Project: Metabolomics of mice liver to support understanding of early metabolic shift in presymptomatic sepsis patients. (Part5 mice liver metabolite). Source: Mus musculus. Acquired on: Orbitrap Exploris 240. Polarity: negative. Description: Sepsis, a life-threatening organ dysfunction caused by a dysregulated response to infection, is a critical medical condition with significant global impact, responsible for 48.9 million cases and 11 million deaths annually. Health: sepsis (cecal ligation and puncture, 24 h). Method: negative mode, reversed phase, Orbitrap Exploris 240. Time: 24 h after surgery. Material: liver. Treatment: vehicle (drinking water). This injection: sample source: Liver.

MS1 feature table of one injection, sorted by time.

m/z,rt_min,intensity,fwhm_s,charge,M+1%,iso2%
252.916,5.72,7.6e4,12,-,-,-
465.787,5.72,6.9e4,34,-,-,-
165.844,5.72,5.7e4,13,-,-,-
656.715,5.72,5.1e4,12,1,32,-
122.894,5.72,4.6e4,6,-,-,-
150.877,5.72,4.3e4,7,-,-,-
285.853,5.72,4.2e4,6,-,-,-
143.884,5.72,4.1e4,23,-,-,-
203.844,5.72,3.4e4,11,-,-,-
163.847,5.73,1.8e5,12,-,-,-
209.834,5.73,1.6e5,12,-,-,-
197.808,5.73,1.3e5,13,-,-,-
238.875,5.73,1.3e5,12,-,-,-
219.863,5.73,1.3e5,12,-,-,-
148.879,5.73,1.2e5,13,-,-,-
195.811,5.73,1.1e5,13,-,-,-
187.873,5.73,1.1e5,12,-,-,-
255.822,5.73,9.8e4,27,-,-,-
228.846,5.73,8.8e4,12,-,-,-
213.873,5.73,8.1e4,12,-,-,-
224.896,5.73,7.0e4,12,-,-,-
203.886,5.73,6.7e4,11,-,-,-
265.851,5.73,6.5e4,34,-,-,-
199.805,5.73,6.4e4,13,-,-,-
189.870,5.73,5.6e4,6,-,-,-
153.913,5.73,5.5e4,29,-,-,-
230.843,5.73,5.4e4,12,-,-,-
242.888,5.73,4.9e4,12,-,-,-
159.897,5.73,3.6e4,6,-,-,-
146.935,5.73,3.5e4,24,-,-,-
352.064,5.74,6.7e4,2,-,-,-
240.872,5.74,4.9e4,12,-,-,-
242.852,5.74,4.7e4,55,-,-,-
223.840,5.74,3.9e4,34,-,-,-
259.816,5.74,3.8e4,13,-,-,-
131.035,5.74,3.4e4,3,-,-,-
221.843,5.75,1.9e5,34,-,-,-
231.871,5.75,1.0e5,56,-,-,-
172.830,5.75,9.0e4,57,-,-,-
185.875,5.75,3.5e4,24,-,-,-
279.135,5.77,1.3e5,4,-,-,-
257.819,5.77,1.0e5,25,-,-,-
279.906,5.77,7.1e4,13,-,-,-
157.899,5.77,6.0e4,12,-,-,-
129.936,5.78,2.3e5,6,-,-,-
358.199,5.78,9.7e4,2,-,-,-
85.947,5.78,7.6e4,6,-,-,-
301.026,5.78,7.6e4,2,-,-,-
119.908,5.78,6.7e4,6,-,-,-
421.209,5.78,5.0e4,3,-,-,-
273.109,5.78,4.4e4,3,-,-,-
277.119,5.78,4.3e4,5,-,-,-
88.040,5.79,1.8e5,3,-,-,-
317.021,5.79,1.6e5,3,-,-,-
259.130,5.79,1.4e5,4,-,-,-
345.973,5.79,1.3e5,2,-,-,-
272.023,5.79,1.2e5,3,-,-,-
378.945,5.79,1.2e5,3,-,-,-
288.067,5.79,9.2e4,3,-,-,-
329.998,5.79,8.4e4,3,-,-,-
318.029,5.79,7.9e4,3,-,-,-
286.091,5.79,6.9e4,3,-,-,-
417.953,5.79,6.5e4,3,-,-,-
365.974,5.79,5.3e4,3,-,-,-
346.962,5.79,4.5e4,3,-,-,-
380.031,5.80,8.1e4,3,-,-,-
370.002,5.80,6.7e4,3,-,-,-
210.885,5.80,5.6e4,64,-,-,-
359.974,5.80,5.2e4,3,-,-,-
143.865,5.80,4.0e4,60,-,-,-
247.112,5.81,1.4e5,3,-,-,-
364.953,5.82,5.8e4,3,-,-,-
374.981,5.82,5.4e4,3,-,-,-
286.177,5.82,4.4e4,4,-,-,-
199.899,5.84,8.0e4,20,-,-,-
332.031,5.84,4.9e4,3,-,-,-
245.114,5.85,1.0e5,3,-,-,-
355.987,5.85,7.5e4,2,-,-,-
475.220,5.85,5.3e4,3,-,-,-
227.104,5.85,5.1e4,3,-,-,-
325.990,5.86,2.1e5,3,-,-,-
327.987,5.86,1.4e5,3,-,-,-
371.230,5.86,1.3e5,3,-,-,-
301.049,5.86,8.4e4,3,-,-,-
291.021,5.86,5.0e4,2,-,-,-
303.050,5.86,4.5e4,3,-,-,-
239.903,5.87,1.8e5,61,-,-,-
308.864,5.87,7.7e4,99,-,-,-
133.907,5.87,6.5e4,11,-,-,-
162.893,5.87,4.9e4,22,-,-,-
298.835,5.87,4.7e4,44,-,-,-
320.023,5.88,1.4e5,3,-,-,-
331.060,5.88,5.0e4,3,-,-,-
322.020,5.88,4.0e4,3,-,-,-
302.161,5.89,1.9e5,3,-,-,-
330.052,5.89,1.3e5,3,-,-,-
159.066,5.89,9.3e4,3,-,-,-
587.246,5.89,9.0e4,3,-,-,-
304.130,5.89,7.6e4,3,-,-,-
98.907,5.89,4.1e4,41,-,-,-
357.997,5.89,3.8e4,3,-,-,-
164.836,5.90,2.0e5,57,-,-,-
189.858,5.90,1.3e5,57,-,-,-
240.855,5.90,9.1e4,45,-,-,-
158.847,5.90,4.8e4,71,-,-,-
187.861,5.91,2.2e5,60,-,-,-
279.084,5.91,5.7e4,3,-,-,-
178.904,5.91,3.4e4,58,-,-,-
497.237,5.94,3.6e4,3,-,-,-
172.991,5.95,2.1e5,3,-,-,-
364.049,5.95,1.2e5,3,-,-,-
374.078,5.95,1.0e5,3,-,-,-
354.021,5.95,8.1e4,3,-,-,-
311.107,5.95,6.1e4,4,-,-,-
212.882,5.95,4.2e4,80,-,-,-
356.018,5.95,4.0e4,3,-,-,-
538.165,5.96,2.0e5,3,1,18,-
241.119,5.98,6.5e4,3,-,-,-
313.049,5.98,5.9e4,3,-,-,-
358.047,5.98,5.8e4,3,-,-,-
199.887,5.98,5.0e4,62,-,-,-
699.926,5.98,3.5e4,3,-,-,-
407.157,6.00,8.2e4,3,-,-,-
130.087,6.01,6.4e4,3,-,-,-
267.096,6.01,4.5e4,3,-,-,-
300.193,6.03,9.6e4,3,-,-,-
843.495,6.04,1.4e5,3,1,45,-
227.140,6.04,1.4e5,15,1,13,-
582.192,6.04,7.3e4,3,-,-,-
316.801,6.05,6.8e4,45,-,-,-
153.900,6.06,1.2e5,72,-,-,-
734.385,6.06,1.2e5,3,-,-,-
350.021,6.06,6.0e4,3,-,-,-
321.985,6.06,5.0e4,3,-,-,-
130.875,6.06,4.4e4,76,-,-,-
141.868,6.08,5.7e4,44,-,-,-
171.012,6.09,6.9e4,7,-,-,-
212.002,6.09,4.5e4,3,-,-,-
334.144,6.09,3.7e4,3,-,-,-
172.868,6.10,2.3e5,88,-,-,-
292.130,6.10,1.8e5,3,-,-,-
330.204,6.10,1.1e5,2,-,-,-
133.907,6.10,5.0e4,6,-,-,-
155.897,6.10,4.4e4,46,-,-,-
357.250,6.12,5.1e4,3,-,-,-
285.909,6.12,4.3e4,57,-,-,-
221.093,6.13,2.4e5,3,-,-,-
346.162,6.13,5.8e4,6,-,-,-
288.157,6.13,5.6e4,6,-,-,-
406.050,6.14,1.0e5,3,-,-,-
396.021,6.14,9.6e4,3,-,-,-
315.117,6.14,7.1e4,5,-,-,-
274.120,6.14,5.1e4,3,-,-,-
348.005,6.15,2.3e5,3,-,-,-
203.082,6.15,2.2e5,3,-,-,-
257.913,6.15,7.8e4,58,-,-,-
394.011,6.15,5.0e4,3,-,-,-
374.078,6.16,2.0e5,3,-,-,-
364.049,6.16,1.9e5,3,-,-,-
349.013,6.16,1.4e5,3,-,-,-
385.257,6.16,9.4e4,3,-,-,-
354.020,6.16,7.8e4,4,-,-,-
356.018,6.16,5.3e4,3,-,-,-
271.070,6.16,5.0e4,3,-,-,-
329.081,6.16,4.4e4,2,-,-,-
366.046,6.16,4.3e4,3,-,-,-
134.875,6.16,3.7e4,77,-,-,-
366.214,6.17,5.0e4,3,-,-,-
145.051,6.17,4.5e4,5,-,-,-
136.872,6.17,4.0e4,76,-,-,-
243.033,6.18,3.7e4,3,-,-,-
193.839,6.18,3.5e4,70,-,-,-
380.031,6.19,2.3e5,3,-,-,-
370.002,6.19,1.6e5,3,-,-,-
359.974,6.19,1.3e5,3,1,16,61
364.036,6.19,1.1e5,2,-,-,-
354.008,6.19,9.5e4,3,-,-,-
117.056,6.19,6.5e4,3,-,-,-
371.999,6.19,6.0e4,3,-,-,-
335.034,6.19,4.9e4,3,-,-,-
740.411,6.22,8.3e4,3,1,41,-
204.897,6.22,5.7e4,44,-,-,-
454.267,6.22,3.7e4,3,-,-,-
265.877,6.22,3.7e4,55,-,-,-
210.867,6.23,4.5e4,45,-,-,-
238.858,6.24,1.3e5,45,-,-,-
133.907,6.24,5.4e4,12,-,-,-
302.172,6.24,5.2e4,3,-,-,-
318.798,6.24,4.4e4,43,-,-,-
791.959,6.25,7.6e4,2,2,87,-
406.050,6.25,6.3e4,3,-,-,-
322.141,6.25,5.4e4,3,-,-,-
396.021,6.25,5.1e4,3,-,-,-
330.167,6.25,4.0e4,6,-,-,-
213.023,6.25,3.6e4,5,-,-,-
706.390,6.26,1.1e5,3,-,-,-
635.342,6.26,4.7e4,3,-,-,-
432.106,6.27,7.8e4,3,-,-,-
279.099,6.28,2.1e5,3,-,-,-
261.088,6.28,1.3e5,3,-,-,-
311.943,6.29,1.6e5,3,-,-,-
301.914,6.29,1.4e5,3,-,-,-
303.912,6.29,8.5e4,7,-,-,-
273.146,6.29,8.0e4,3,-,-,-
300.193,6.29,6.4e4,4,-,-,-
748.359,6.29,4.7e4,3,2,90,-
291.884,6.29,4.6e4,3,-,-,-
416.165,6.29,3.7e4,4,-,-,-
329.081,6.32,2.0e5,3,-,-,-
297.143,6.32,1.5e5,2,-,-,-
319.052,6.32,1.3e5,3,-,-,-
328.073,6.32,1.3e5,3,-,-,-
331.081,6.32,9.8e4,2,-,-,-
387.056,6.32,8.6e4,3,-,-,-
442.066,6.32,8.4e4,3,-,-,-
377.027,6.32,8.0e4,3,-,-,-
372.083,6.32,7.1e4,3,-,-,-
318.044,6.32,6.8e4,3,-,-,-
671.385,6.32,6.3e4,3,-,-,-
158.082,6.32,6.2e4,3,-,-,-
432.037,6.32,5.5e4,3,-,-,-
358.015,6.32,4.0e4,3,-,-,-
128.878,6.33,2.3e5,98,-,-,-
407.194,6.33,1.5e5,3,-,-,-
293.151,6.33,1.2e5,3,-,-,-
475.011,6.33,7.5e4,3,-,-,-
366.214,6.33,7.1e4,3,-,-,-
362.054,6.33,5.7e4,3,-,-,-
214.926,6.33,4.1e4,37,-,-,-
230.153,6.33,3.3e4,3,-,-,-
676.325,6.35,1.5e5,3,2,63,-
290.115,6.35,1.3e5,3,-,-,-
121.029,6.35,5.6e4,7,-,-,-
687.311,6.35,4.8e4,3,-,-,-
462.182,6.36,8.1e4,3,-,-,-
185.845,6.37,2.0e5,55,-,-,-
193.877,6.37,1.8e5,76,-,-,-
248.887,6.37,1.5e5,88,-,-,-
165.019,6.37,1.1e5,5,-,-,-
259.130,6.37,7.7e4,2,-,-,-
317.126,6.37,5.0e4,2,-,-,-
197.890,6.38,1.3e5,92,-,-,-
327.135,6.38,9.2e4,3,-,-,-
250.884,6.38,5.6e4,47,-,-,-
206.855,6.38,3.4e4,27,-,-,-
149.887,6.39,1.6e5,76,-,-,-
235.858,6.39,4.9e4,13,-,-,-
339.807,6.39,3.5e4,5,-,-,-
174.865,6.41,4.8e4,65,-,-,-
391.116,6.42,2.4e5,3,-,-,-
304.130,6.42,2.2e5,3,1,18,-
277.123,6.42,1.2e5,3,-,-,-
261.128,6.42,1.2e5,3,-,-,-
313.099,6.42,7.7e4,3,-,-,-
233.861,6.43,8.2e4,12,-,-,-
784.380,6.44,4.1e4,3,2,102,-
187.842,6.44,3.8e4,31,-,-,-
158.082,6.45,6.6e4,2,-,-,-
438.073,6.45,6.0e4,3,-,-,-
428.045,6.45,4.0e4,3,-,-,-
330.204,6.46,2.4e5,3,-,-,-
146.082,6.46,1.9e5,3,-,-,-
377.041,6.46,1.8e5,3,-,-,-
356.984,6.46,1.7e5,3,-,-,-
213.964,6.46,1.2e5,3,-,-,-
268.096,6.46,1.0e5,3,-,-,-
358.981,6.46,9.5e4,3,-,-,-
331.036,6.46,9.1e4,3,-,-,-
369.009,6.46,7.7e4,3,-,-,-
321.007,6.46,6.1e4,3,-,-,-
444.197,6.46,4.6e4,3,-,-,-
504.211,6.47,6.0e4,3,-,-,-
388.094,6.48,1.1e5,3,-,-,-
378.065,6.48,1.0e5,3,-,-,-
357.214,6.48,8.4e4,3,-,-,-
133.907,6.48,5.9e4,11,-,-,-
269.975,6.48,4.9e4,3,-,-,-
375.170,6.49,3.8e4,3,-,-,-
406.050,6.51,2.1e5,3,-,-,-
396.022,6.51,1.4e5,3,-,-,-
736.838,6.51,9.0e4,3,2,87,-
385.993,6.51,7.7e4,3,-,-,-
754.448,6.51,7.6e4,3,-,-,-
375.120,6.51,6.6e4,3,-,-,-
271.166,6.51,6.4e4,4,-,-,-
456.295,6.51,5.8e4,3,-,-,-
398.019,6.51,5.5e4,3,-,-,-
582.276,6.51,4.9e4,3,-,-,-
339.154,6.51,4.0e4,3,-,-,-
129.936,6.52,2.1e5,27,1,7,-
390.002,6.52,1.3e5,3,-,-,-
499.239,6.52,6.9e4,4,-,-,-
257.049,6.52,6.7e4,3,-,-,-
421.223,6.52,3.8e4,3,-,-,-
388.005,6.53,1.9e5,3,-,-,-
230.997,6.53,1.5e5,3,-,-,-
363.065,6.53,1.1e5,3,-,-,-
331.128,6.53,1.0e5,3,-,-,-
279.968,6.53,9.8e4,3,-,-,-
544.300,6.53,9.5e4,3,-,-,-
323.908,6.53,8.8e4,3,-,-,-
377.133,6.53,8.5e4,3,-,-,-
365.065,6.53,8.3e4,3,-,-,-
353.036,6.53,7.1e4,3,-,-,-
311.882,6.53,7.0e4,3,-,-,-
431.052,6.53,5.1e4,3,-,-,-
313.879,6.53,4.6e4,3,-,-,-
295.112,6.54,1.6e5,3,-,-,-
331.939,6.54,1.5e5,3,-,-,-
341.968,6.54,1.4e5,3,-,-,-
321.911,6.54,1.2e5,3,-,-,-
358.198,6.54,7.5e4,3,-,-,-
333.936,6.54,5.4e4,3,-,-,-
786.400,6.54,4.4e4,4,-,-,-
489.236,6.54,4.3e4,3,-,-,-
327.989,6.54,3.8e4,3,-,-,-
780.918,6.55,7.6e4,3,-,-,-
385.246,6.55,5.8e4,5,-,-,-
645.347,6.56,8.4e4,3,-,-,-
343.198,6.56,7.7e4,3,-,-,-
302.151,6.57,2.2e5,3,1,18,-
779.388,6.57,8.7e4,3,2,92,-
195.874,6.57,7.1e4,68,-,-,-
330.204,6.57,6.8e4,3,-,-,-
270.971,6.57,5.6e4,66,-,-,-
874.429,6.57,3.6e4,3,-,-,-
138.907,6.58,1.3e5,94,-,-,-
514.300,6.58,9.4e4,3,-,-,-
599.198,6.58,7.0e4,3,-,-,-
931.453,6.58,5.1e4,3,-,-,-
368.036,6.60,1.8e5,3,1,33,49
634.333,6.60,1.6e5,3,2,54,-
343.096,6.60,9.9e4,3,-,-,-
357.164,6.60,9.5e4,3,-,-,-
311.159,6.60,8.4e4,3,-,-,-
333.068,6.60,6.9e4,3,-,-,-
151.884,6.60,5.6e4,68,-,-,-
379.147,6.60,3.9e4,3,-,-,-
366.146,6.61,1.4e5,5,-,-,-
300.193,6.61,1.2e5,3,-,-,-
458.212,6.61,4.3e4,5,-,-,-
414.186,6.61,3.5e4,5,-,-,-
493.315,6.62,2.1e5,3,-,-,-
371.266,6.62,7.9e4,5,-,-,-
94.917,6.62,3.4e4,77,-,-,-
399.273,6.63,1.2e5,3,-,-,-
375.131,6.64,4.6e4,3,-,-,-
334.123,6.65,1.1e5,3,-,-,-
326.209,6.65,6.0e4,3,-,-,-
865.020,6.65,5.6e4,3,-,-,-
474.171,6.65,4.1e4,3,-,-,-
316.188,6.66,1.3e5,3,-,-,-
159.066,6.66,6.5e4,4,-,-,-
493.267,6.66,6.4e4,3,-,-,-
428.201,6.66,5.4e4,3,-,-,-
897.453,6.66,5.4e4,3,2,124,-
371.230,6.66,5.1e4,3,-,-,-
350.185,6.66,4.1e4,4,-,-,-
314.209,6.66,3.7e4,7,-,-,-
885.488,6.67,1.2e5,3,-,-,-
344.182,6.67,5.1e4,3,-,-,-
245.887,6.67,4.2e4,74,-,-,-
485.223,6.67,3.9e4,5,-,-,-
380.062,6.68,2.3e5,3,-,-,-
368.036,6.68,2.2e5,3,-,-,-
357.164,6.68,1.6e5,2,-,-,-
370.033,6.68,1.2e5,3,-,-,-
311.159,6.68,9.6e4,3,-,-,-
401.071,6.68,7.8e4,2,-,-,-
91.004,6.68,6.1e4,339,-,-,-
699.864,6.68,5.7e4,3,-,-,-
548.269,6.68,4.3e4,3,-,-,-
379.146,6.68,4.0e4,3,-,-,-
261.124,6.70,2.3e5,3,1,15,-
358.198,6.70,1.6e5,3,-,-,-
619.307,6.70,8.8e4,3,-,-,-
487.109,6.70,6.4e4,3,-,-,-
358.181,6.71,2.0e5,3,-,-,-
657.845,6.71,7.5e4,3,-,-,-
759.405,6.71,7.0e4,3,-,-,-
472.174,6.71,4.1e4,3,-,-,-
529.213,6.73,8.6e4,3,-,-,-
405.251,6.73,5.4e4,3,-,-,-
415.220,6.73,4.1e4,3,-,-,-
259.130,6.74,1.7e5,3,-,-,-
316.167,6.74,1.3e5,3,-,-,-
121.029,6.74,1.0e5,4,-,-,-
341.935,6.74,4.4e4,5,-,-,-
357.128,6.75,1.4e5,3,-,-,-
452.238,6.75,1.3e5,3,-,-,-
401.241,6.75,8.8e4,3,-,-,-
374.222,6.75,7.7e4,3,-,-,-
879.447,6.75,7.1e4,3,2,102,-
101.981,6.75,5.6e4,63,-,-,-
406.235,6.75,3.7e4,4,-,-,-
492.196,6.75,3.6e4,5,-,-,-
402.021,6.76,8.1e4,3,-,-,-
207.012,6.76,6.5e4,3,-,-,-
367.051,6.76,5.3e4,4,-,-,-
220.896,6.76,4.2e4,73,-,-,-
